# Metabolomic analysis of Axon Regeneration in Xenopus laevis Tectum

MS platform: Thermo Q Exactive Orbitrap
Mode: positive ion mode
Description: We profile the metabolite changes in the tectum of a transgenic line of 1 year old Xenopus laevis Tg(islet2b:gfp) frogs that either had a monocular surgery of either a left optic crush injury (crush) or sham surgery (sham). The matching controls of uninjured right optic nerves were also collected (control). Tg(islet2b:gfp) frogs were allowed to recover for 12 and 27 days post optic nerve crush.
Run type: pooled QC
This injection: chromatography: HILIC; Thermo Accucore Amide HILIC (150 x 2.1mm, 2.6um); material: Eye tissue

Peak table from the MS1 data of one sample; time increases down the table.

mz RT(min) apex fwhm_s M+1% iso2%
89.7289 3.14 1.1e5 3 - -
369.3826 3.14 1.1e5 15 - -
960.5914 3.14 1.1e5 15 - -
244.2263 3.14 7.8e4 29 - -
210.1341 3.14 6.9e4 16 - -
83.0530 3.15 1.4e5 13 - -
489.3126 3.17 1.8e5 13 47 -
878.5663 3.19 6.7e5 22 61 17
243.1484 3.19 1.2e5 29 - -
273.1880 3.19 1.1e5 14 - -
86.9506 3.19 7.4e4 13 - -
346.2211 3.20 1.4e5 34 - -
735.5581 3.20 7.9e4 4 - -
83.0810 3.20 5.9e4 18 - -
83.0683 3.22 1.0e5 5 - -
86.7267 3.22 7.1e4 12 - -
81.3936 3.24 5.2e5 12 - -
84.5074 3.24 1.9e5 15 - -
854.5668 3.26 5.0e5 22 65 18
852.5506 3.26 3.4e5 22 55 -
83.0563 3.26 2.8e5 6 - -
511.3258 3.26 1.3e5 27 46 -
92.5080 3.26 8.2e4 9 - -
819.6063 3.27 2.8e5 18 - -
87.0623 3.27 5.6e4 10 - -
816.5871 3.27 5.4e4 8 - -
84.5080 3.29 4.5e5 17 - -
830.5666 3.29 1.6e5 21 51 -
86.9508 3.29 1.5e5 12 - -
828.5505 3.29 1.1e5 20 50 -
533.8404 3.29 8.7e4 20 - -
86.8383 3.29 5.8e4 13 - -
92.7320 3.29 5.6e4 9 - -
144.9817 3.33 2.7e5 5 - -
728.5199 3.36 7.9e4 24 - -
81.1696 3.36 7.7e4 8 - -
87.0623 3.36 7.0e4 8 - -
89.3935 3.36 6.3e4 22 - -
87.3987 3.36 5.7e4 6 - -
812.6036 3.38 1.0e5 25 - -
765.5596 3.38 5.5e4 23 - -
792.5877 3.41 5.0e5 24 59 -
716.5563 3.41 3.6e5 15 43 -
89.6167 3.41 1.4e5 21 - -
508.3017 3.41 1.1e5 20 - -
186.1482 3.41 1.0e5 22 - -
209.1642 3.41 9.4e4 39 - -
89.8414 3.41 9.0e4 20 - -
742.5722 3.41 8.6e4 18 51 -
554.2857 3.41 7.6e4 29 - -
92.5081 3.41 7.2e4 12 - -
81.6169 3.41 6.7e4 19 - -
89.8405 3.41 6.4e4 20 - -
84.2835 3.41 6.1e4 18 - -
480.2704 3.41 5.1e4 19 - -
704.5200 3.43 6.8e5 16 40 -
788.6149 3.43 5.6e5 16 55 14
778.5354 3.43 5.5e5 24 49 -
818.6030 3.43 4.9e5 25 - -
89.6175 3.43 4.5e5 24 - -
81.5052 3.43 4.4e5 16 - -
746.5676 3.43 4.3e5 15 43 -
84.6197 3.43 4.2e5 16 - -
756.5514 3.43 4.2e5 15 49 -
772.6190 3.43 4.0e5 15 41 10
794.6040 3.43 3.7e5 21 59 14
81.3929 3.43 3.0e5 6 - -
790.5717 3.43 2.6e5 21 49 -
89.7290 3.43 2.2e5 24 - -
84.2843 3.43 2.1e5 15 - -
86.9509 3.43 1.9e5 13 - -
86.7269 3.43 1.6e5 19 - -
754.5353 3.43 1.6e5 22 66 -
533.3387 3.43 1.5e5 34 - -
229.1328 3.43 1.4e5 15 - -
766.5724 3.43 1.4e5 21 53 -
214.1809 3.43 1.3e5 25 - -
764.5562 3.43 1.3e5 15 - -
81.5045 3.43 1.3e5 16 - -
744.5521 3.43 1.3e5 19 49 -
555.8536 3.43 1.3e5 15 43 -
81.6176 3.43 1.3e5 15 - -
84.6190 3.43 1.2e5 14 - -
82.9550 3.43 1.2e5 10 - -
772.5818 3.43 1.2e5 8 33 -
81.6166 3.43 1.1e5 12 - -
81.1697 3.43 9.4e4 13 - -
770.6035 3.43 8.9e4 16 - -
84.7312 3.43 8.2e4 15 - -
690.5405 3.43 7.9e4 17 43 -
86.8384 3.43 7.6e4 14 - -
87.3988 3.43 7.4e4 9 - -
720.5520 3.43 7.3e4 20 - -
530.2859 3.43 6.4e4 25 - -
802.5350 3.43 6.1e4 17 - -
92.7320 3.43 5.7e4 15 - -
820.6100 3.43 5.5e4 26 - -
814.6290 3.43 5.5e4 15 - -
82.7310 3.43 5.4e4 15 - -
134.0808 3.47 7.5e4 44 - -
83.0564 3.50 2.0e5 13 - -
764.5942 3.50 6.5e4 16 - -
86.0968 3.52 5.4e5 5 - -
555.3518 3.52 2.1e5 16 - -
142.1586 3.52 1.9e5 27 - -
136.1117 3.54 2.4e5 29 - -
599.8794 3.54 2.2e5 21 53 -
200.1653 3.55 4.9e5 26 - -
577.3647 3.55 3.6e5 21 39 -
650.4370 3.55 1.2e5 7 - -
902.5718 3.55 6.7e4 16 - -
774.5984 3.55 5.2e4 13 - -
167.1538 3.57 3.6e5 4 - -
621.3909 3.62 5.3e5 20 58 -
643.4039 3.64 6.1e5 20 71 -
881.5126 3.64 3.4e5 23 - -
195.1486 3.64 3.3e5 30 13 -
464.3120 3.64 2.4e5 18 32 -
883.5289 3.64 1.1e5 29 - -
83.0531 3.64 9.4e4 13 - -
259.1433 3.64 8.0e4 22 - -
179.0400 3.64 5.4e4 20 - -
186.1499 3.64 5.2e4 13 - -
299.2683 3.64 5.2e4 27 - -
504.3068 3.66 8.5e4 13 - -
216.1951 3.66 8.1e4 21 - -
184.1690 3.66 7.0e4 24 - -
480.3068 3.68 3.8e5 22 25 -
599.3777 3.68 3.8e5 20 - -
181.1330 3.68 1.1e5 21 - -
219.1485 3.69 6.7e5 20 15 -
880.5092 3.69 6.1e5 25 - -
528.3069 3.69 2.7e5 18 30 -
482.3224 3.69 2.1e5 27 - -
530.3224 3.69 8.0e4 22 - -
245.1276 3.69 7.3e4 21 - -
140.1430 3.69 6.7e4 31 - -
644.9081 3.69 5.8e4 6 - -
178.1333 3.69 5.3e4 19 - -
665.4169 3.71 6.8e5 18 72 -
710.4462 3.71 3.0e5 24 - -
688.9345 3.71 8.1e4 15 - -
357.3462 3.71 6.1e4 27 - -
606.8689 3.71 5.5e4 5 - -
86.0968 3.73 6.0e5 5 - -
210.1482 3.73 2.2e5 16 - -
454.2912 3.73 2.1e5 28 25 -
644.4070 3.73 1.8e5 18 - -
882.5252 3.73 1.6e5 28 - -
710.9475 3.73 9.9e4 22 - -
562.3416 3.73 7.5e4 24 - -
385.3774 3.73 6.4e4 19 - -
330.2991 3.73 6.1e4 37 - -
177.0430 3.76 5.2e4 23 - -
171.1486 3.78 5.1e5 25 - -
688.4333 3.78 2.7e5 22 - -
344.2267 3.78 2.4e5 15 - -
432.2789 3.78 2.3e5 9 - -
388.2527 3.78 2.2e5 16 - -
476.3052 3.78 2.0e5 8 - -
378.1968 3.78 1.6e5 16 - -
101.1075 3.78 1.4e5 34 - -
452.2756 3.78 1.3e5 23 - -
478.2913 3.78 1.2e5 19 - -
124.1119 3.78 1.2e5 34 - -
836.5403 3.78 1.2e5 30 - -
83.0859 3.78 1.1e5 31 - -
703.5724 3.78 9.4e4 14 - -
252.1433 3.78 9.3e4 36 - -
606.3672 3.78 8.6e4 41 - -
608.3831 3.78 8.5e4 17 - -
393.2846 3.78 8.2e4 7 - -
555.3622 3.78 8.0e4 20 - -
335.2448 3.78 7.5e4 23 - -
225.1590 3.78 6.9e4 27 - -
101.1093 3.78 6.5e4 30 - -
731.6036 3.78 6.4e4 23 - -
298.3458 3.78 6.3e4 24 - -
317.2142 3.78 5.9e4 15 - -
137.0648 3.78 5.2e4 17 - -
205.0788 3.80 7.3e5 9 - -
182.1031 3.80 5.5e5 40 - -
236.1499 3.80 2.4e5 18 - -
180.0585 3.80 1.2e5 10 - -
564.3571 3.80 1.0e5 10 - -
142.1223 3.80 8.6e4 68 - -
514.3146 3.80 6.8e4 5 - -
432.2366 3.80 6.6e4 7 - -
177.0878 3.80 6.4e4 24 - -
522.3176 3.80 5.9e4 8 - -
326.3771 3.80 5.7e4 13 - -
239.1481 3.82 6.2e4 32 - -
731.9578 3.83 5.6e5 30 47 -
493.6487 3.83 1.2e5 15 - -
546.3535 3.83 1.2e5 27 - -
523.6684 3.83 8.7e4 27 - -
584.3544 3.83 8.2e4 41 - -
564.8882 3.83 7.6e4 6 - -
672.9084 3.83 6.3e4 29 - -
483.3259 3.83 6.3e4 29 - -
571.3469 3.83 6.2e4 19 - -
577.4123 3.83 6.0e4 9 - -
172.1520 3.83 5.6e4 19 - -
379.2002 3.83 5.4e4 7 - -
294.2265 3.83 5.3e4 32 - -
83.0563 3.85 1.8e5 9 - -
837.5437 3.85 7.6e4 31 - -
571.3569 3.87 1.0e5 23 - -
167.1538 3.90 5.8e5 4 - -
797.4953 3.92 7.3e5 21 68 -
520.3383 3.92 6.3e5 22 27 -
155.1174 3.92 2.7e5 39 - -
143.1175 3.92 2.5e5 37 - -
127.0864 3.92 1.8e5 38 - -
492.3068 3.92 1.5e5 21 - -
732.9606 3.92 9.7e4 25 - -
628.8823 3.92 6.9e4 29 - -
550.3848 3.92 5.8e4 9 - -
775.4822 3.94 7.2e5 19 79 -
753.4693 3.94 7.0e5 27 71 -
146.1171 3.94 6.4e5 29 8 -
524.3695 3.94 5.4e5 19 26 -
570.3537 3.94 2.9e5 25 - -
537.6747 3.94 2.7e5 24 81 -
522.9994 3.94 2.7e5 15 59 -
468.3069 3.94 2.6e5 23 23 -
88.1124 3.94 2.5e5 39 - -
570.3439 3.94 2.4e5 22 - -
184.0727 3.94 2.2e5 18 - -
508.3242 3.94 1.6e5 29 93 -
508.3380 3.94 1.2e5 28 - -
343.2943 3.94 9.0e4 20 - -
650.3936 3.94 8.5e4 36 - -
821.0125 3.94 8.2e4 18 - -
518.3221 3.94 7.4e4 13 - -
572.3693 3.94 7.1e4 26 - -
345.3099 3.94 6.4e4 27 - -
191.1537 3.94 6.2e4 26 - -
83.0568 3.96 1.8e5 5 - -
508.3744 3.96 9.7e4 21 - -
819.5082 3.97 4.5e5 24 - -
152.0562 3.97 2.4e5 23 - -
493.9830 3.97 9.1e4 23 - -
716.4328 3.97 8.6e4 32 - -
843.0257 3.97 8.2e4 23 - -
628.3805 3.97 8.1e4 32 - -
672.4065 3.97 8.0e4 36 - -
166.1222 3.97 7.5e4 46 - -
210.1594 3.97 7.4e4 40 - -
102.1301 3.97 6.6e4 12 - -
362.2523 3.97 5.8e4 15 - -
552.3499 3.99 2.5e5 21 - -
650.8952 3.99 6.9e4 31 - -
315.2632 4.02 8.6e4 22 - -
100.1139 4.02 6.5e4 19 - -
581.7007 4.04 2.3e5 20 - -
694.4197 4.04 9.6e4 34 - -
738.4457 4.04 7.5e4 19 - -
508.9929 4.04 6.6e4 20 - -
887.0510 4.04 5.7e4 8 - -
167.1537 4.08 3.8e5 4 - -
885.5474 4.08 2.9e5 19 45 -
808.5813 4.08 1.2e5 23 - -
776.9868 4.08 8.1e4 25 - -
336.3096 4.08 5.6e4 63 - -
864.5371 4.09 1.9e5 21 - -
908.5630 4.09 1.0e5 27 - -
314.1446 4.09 7.8e4 21 - -
113.0709 4.09 5.3e4 32 - -
116.1433 4.09 5.3e4 52 - -
582.7037 4.09 5.1e4 14 - -
597.0448 4.11 1.1e5 20 - -
694.9210 4.11 7.1e4 26 - -
863.5342 4.13 3.5e5 20 89 -
820.0100 4.13 3.4e5 21 55 -
611.0514 4.13 2.2e5 18 98 -
582.0352 4.13 2.1e5 18 58 -
952.0881 4.13 1.1e5 23 - -
798.9994 4.13 1.0e5 6 - -
103.1249 4.13 6.7e4 32 - -
177.1381 4.13 5.4e4 12 - -
269.0871 4.15 5.1e5 27 13 -
141.1018 4.15 3.9e5 38 - -
841.5212 4.15 3.7e5 23 88 -
182.1283 4.15 2.8e5 12 - -
167.1174 4.15 2.7e5 18 - -
596.7105 4.15 2.5e5 15 - -
567.0254 4.15 2.5e5 21 88 -
886.0490 4.15 2.3e5 23 - -
552.6845 4.15 2.1e5 23 60 -
929.5732 4.15 2.0e5 17 76 -
247.2089 4.15 1.9e5 16 - -
907.5603 4.15 1.8e5 14 80 -
159.1124 4.15 1.7e5 13 - -
625.7269 4.15 1.7e5 15 - -
127.1228 4.15 1.7e5 43 - -
135.1139 4.15 1.5e5 8 - -
317.2787 4.15 1.2e5 15 - -
655.0775 4.15 9.5e4 21 95 -
626.3952 4.15 9.0e4 14 - -
206.1744 4.15 8.8e4 21 - -
152.1066 4.15 8.4e4 24 - -
865.0386 4.15 8.0e4 24 - -
198.1119 4.15 7.2e4 21 - -
641.0708 4.15 7.1e4 18 - -
251.2038 4.15 5.4e4 41 - -
185.1643 4.15 5.0e4 17 - -
974.1004 4.16 7.3e4 23 81 -
626.0614 4.20 1.2e5 19 - -
596.3761 4.22 2.4e5 17 - -
135.0146 4.22 2.4e5 15 - -
170.1283 4.22 2.2e5 26 - -
195.0983 4.22 1.6e5 17 - -
144.1379 4.22 1.6e5 66 - -
640.4022 4.22 1.4e5 9 80 -
572.2967 4.22 1.4e5 20 - -
554.3909 4.22 1.3e5 17 - -
580.4065 4.22 1.2e5 12 - -
317.1485 4.22 9.9e4 20 - -
178.1221 4.22 9.4e4 51 - -
552.3752 4.22 9.4e4 17 - -
655.7463 4.22 7.6e4 10 - -
996.1134 4.22 7.5e4 18 - -
184.1439 4.22 7.5e4 35 - -
669.7528 4.22 7.2e4 22 85 -
126.1105 4.22 6.9e4 70 - -
102.1305 4.22 6.1e4 14 - -
252.1829 4.22 5.7e4 12 - -
117.1103 4.22 5.6e4 13 - -
158.1284 4.22 5.0e4 8 - -
951.5862 4.27 9.5e4 20 58 -
98.0796 4.27 5.5e4 49 - -
352.1811 4.29 1.2e5 25 - -
546.2807 4.29 7.1e4 29 - -
790.6041 4.29 7.0e4 17 - -
114.1041 4.29 6.7e4 17 - -
128.1180 4.29 5.7e4 17 - -
223.1726 4.30 8.5e4 91 - -
252.0188 4.30 5.4e4 9 - -
95.0621 4.34 7.5e4 19 - -
284.2057 4.36 1.0e5 26 - -
278.2317 4.36 9.2e4 35 - -
204.1855 4.36 6.7e4 10 - -
239.1482 4.36 5.5e4 13 - -
119.1196 4.36 5.2e4 17 - -
168.1126 4.37 4.6e5 32 - -
160.1327 4.37 2.2e5 12 - -
322.2398 4.37 2.0e5 16 - -
158.1171 4.37 1.5e5 42 - -
179.1480 4.37 1.3e5 21 - -
172.1690 4.37 1.0e5 21 - -
165.0250 4.37 9.4e4 17 - -
202.1746 4.37 8.4e4 9 - -
138.0910 4.37 8.2e4 29 - -
180.1086 4.37 6.0e4 19 - -
312.2157 4.37 5.8e4 21 - -
86.0968 4.39 7.0e5 21 - -
296.2089 4.39 5.5e5 14 14 39
254.1589 4.39 5.2e5 20 13 -
168.1257 4.39 2.5e5 13 - -
212.1518 4.39 2.0e5 6 - -
99.0919 4.39 2.0e5 7 - -
295.1278 4.39 1.7e5 23 - -
109.0761 4.39 1.5e5 34 - -
123.0915 4.39 1.4e5 25 - -
130.1224 4.39 1.4e5 22 - -
224.1750 4.39 1.4e5 14 - -
254.1397 4.39 1.4e5 8 - -
246.1692 4.39 1.2e5 9 - -
135.0913 4.39 1.1e5 10 - -
524.2966 4.39 1.1e5 6 - -
171.1123 4.39 1.1e5 19 - -
488.3565 4.39 1.1e5 7 - -
218.1856 4.39 1.0e5 15 - -
708.4869 4.39 9.2e4 16 - -
183.1123 4.39 8.9e4 30 - -
214.1488 4.39 7.8e4 6 - -
204.1863 4.39 7.6e4 5 - -
650.4368 4.39 7.4e4 20 - -
73.0765 4.39 7.3e4 25 - -
300.2767 4.39 7.3e4 12 - -
361.3643 4.39 6.5e4 13 - -
496.2653 4.39 6.4e4 17 - -
200.9960 4.39 6.0e4 32 - -
230.1645 4.39 5.8e4 4 - -
276.2161 4.39 5.5e4 12 - -
524.3339 4.39 5.2e4 19 - -
197.1279 4.39 5.2e4 26 - -
176.1276 4.39 5.1e4 26 - -
521.3335 4.41 4.5e5 15 - -
427.2444 4.41 1.6e5 16 - -
236.1292 4.41 1.4e5 9 - -
585.3724 4.41 8.5e4 19 - -
170.1227 4.41 8.5e4 13 - -
154.0850 4.41 7.5e4 18 - -
412.2080 4.41 6.6e4 19 - -
126.0660 4.41 6.0e4 34 - -
291.2155 4.41 5.9e4 45 - -
150.0769 4.41 5.8e4 8 - -
132.1380 4.41 5.4e4 23 - -
